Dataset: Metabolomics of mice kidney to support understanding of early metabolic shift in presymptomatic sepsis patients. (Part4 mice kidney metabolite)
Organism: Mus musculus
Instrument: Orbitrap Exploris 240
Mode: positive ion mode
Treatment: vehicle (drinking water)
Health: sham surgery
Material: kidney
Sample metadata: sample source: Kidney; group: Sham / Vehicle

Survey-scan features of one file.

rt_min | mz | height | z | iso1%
7.37 | 752.961 | 1.1e6 | - | -
7.37 | 752.819 | 9.8e5 | - | -
7.37 | 753.104 | 9.7e5 | - | -
7.37 | 651.368 | 9.3e5 | - | -
7.37 | 713.477 | 9.1e5 | - | -
7.37 | 878.287 | 8.6e5 | - | -
7.37 | 753.248 | 8.5e5 | - | -
7.37 | 640.863 | 8.3e5 | - | -
7.37 | 791.540 | 7.4e5 | - | -
7.37 | 791.291 | 7.2e5 | - | -
7.37 | 878.621 | 6.7e5 | - | -
7.37 | 633.335 | 6.7e5 | - | -
7.37 | 791.166 | 6.3e5 | - | -
7.37 | 768.185 | 5.3e5 | - | -
7.37 | 737.497 | 4.2e5 | - | -
7.37 | 703.258 | 3.7e5 | - | -
7.39 | 255.207 | 2.4e6 | - | -
7.39 | 758.302 | 2.1e6 | - | -
7.39 | 792.418 | 1.7e6 | - | -
7.39 | 758.103 | 1.6e6 | 2 | 64
7.39 | 713.376 | 1.6e6 | - | -
7.39 | 713.277 | 1.4e6 | - | -
7.39 | 854.150 | 1.4e6 | 3 | 88
7.39 | 713.176 | 1.4e6 | - | -
7.39 | 792.194 | 1.3e6 | 3 | 112
7.39 | 842.335 | 1.3e6 | - | -
7.39 | 689.457 | 1.3e6 | - | -
7.39 | 792.306 | 1.3e6 | 3 | 96
7.39 | 758.503 | 1.2e6 | - | -
7.39 | 713.076 | 1.1e6 | 2 | 50
7.39 | 689.640 | 1.1e6 | - | -
7.39 | 745.391 | 1.1e6 | - | -
7.39 | 891.467 | 8.0e5 | - | -
7.39 | 838.438 | 7.6e5 | - | -
7.39 | 753.392 | 5.9e5 | - | -
7.39 | 177.127 | 5.4e5 | - | -
7.39 | 838.687 | 5.0e5 | - | -
7.39 | 842.778 | 5.0e5 | - | -
7.39 | 878.120 | 4.8e5 | 3 | 143
7.39 | 186.149 | 4.1e5 | - | -
7.39 | 765.538 | 3.9e5 | - | -
7.40 | 254.173 | 2.6e6 | - | -
7.40 | 758.403 | 1.8e6 | - | -
7.40 | 758.203 | 1.4e6 | - | -
7.40 | 207.159 | 1.3e6 | - | -
7.40 | 842.444 | 1.3e6 | - | -
7.40 | 856.574 | 1.3e6 | - | -
7.40 | 891.219 | 1.2e6 | - | -
7.40 | 689.366 | 1.2e6 | - | -
7.40 | 842.224 | 1.2e6 | 3 | 100
7.40 | 183.138 | 1.1e6 | - | -
7.40 | 685.960 | 1.1e6 | - | -
7.40 | 891.343 | 1.1e6 | - | -
7.40 | 947.625 | 8.6e5 | - | -
7.40 | 222.146 | 7.8e5 | - | -
7.40 | 792.753 | 7.4e5 | - | -
7.40 | 689.276 | 6.8e5 | - | -
7.40 | 201.148 | 5.1e5 | - | -
7.40 | 838.316 | 4.8e5 | - | -
7.40 | 151.096 | 4.8e5 | - | -
7.40 | 764.397 | 4.4e5 | - | -
7.40 | 165.091 | 3.9e5 | - | -
7.40 | 745.284 | 3.3e5 | - | -
7.41 | 649.427 | 2.7e6 | 1 | 34
7.41 | 265.070 | 2.4e6 | - | -
7.41 | 761.509 | 1.8e6 | 3 | 183
7.41 | 842.668 | 9.8e5 | - | -
7.41 | 95.085 | 8.7e5 | - | -
7.41 | 685.460 | 7.6e5 | - | -
7.41 | 119.085 | 6.9e5 | - | -
7.41 | 737.391 | 5.3e5 | - | -
7.41 | 863.296 | 4.4e5 | - | -
7.42 | 857.073 | 2.4e6 | - | -
7.42 | 856.698 | 2.2e6 | 2 | 62
7.42 | 685.660 | 1.6e6 | - | -
7.42 | 685.860 | 1.2e6 | - | -
7.42 | 685.560 | 1.1e6 | - | -
7.42 | 954.537 | 8.9e5 | - | -
7.42 | 744.830 | 8.6e5 | - | -
7.42 | 903.259 | 7.6e5 | - | -
7.42 | 905.727 | 6.8e5 | - | -
7.42 | 903.509 | 6.4e5 | - | -
7.43 | 856.948 | 2.8e6 | - | -
7.43 | 856.823 | 2.8e6 | - | -
7.43 | 761.621 | 2.6e6 | 3 | 100
7.43 | 663.159 | 2.6e6 | - | -
7.43 | 556.407 | 2.3e6 | - | -
7.43 | 636.695 | 2.3e6 | 3 | 111
7.43 | 804.982 | 2.2e6 | - | -
7.43 | 724.586 | 1.9e6 | - | -
7.43 | 804.871 | 1.9e6 | - | -
7.43 | 805.094 | 1.9e6 | - | -
7.43 | 685.760 | 1.7e6 | - | -
7.43 | 724.384 | 1.3e6 | - | -
7.43 | 767.953 | 1.2e6 | - | -
7.43 | 805.202 | 1.2e6 | - | -
7.43 | 905.478 | 9.7e5 | - | -
7.43 | 857.448 | 6.9e5 | - | -
7.43 | 834.944 | 4.3e5 | - | -
7.44 | 724.485 | 2.5e6 | - | -
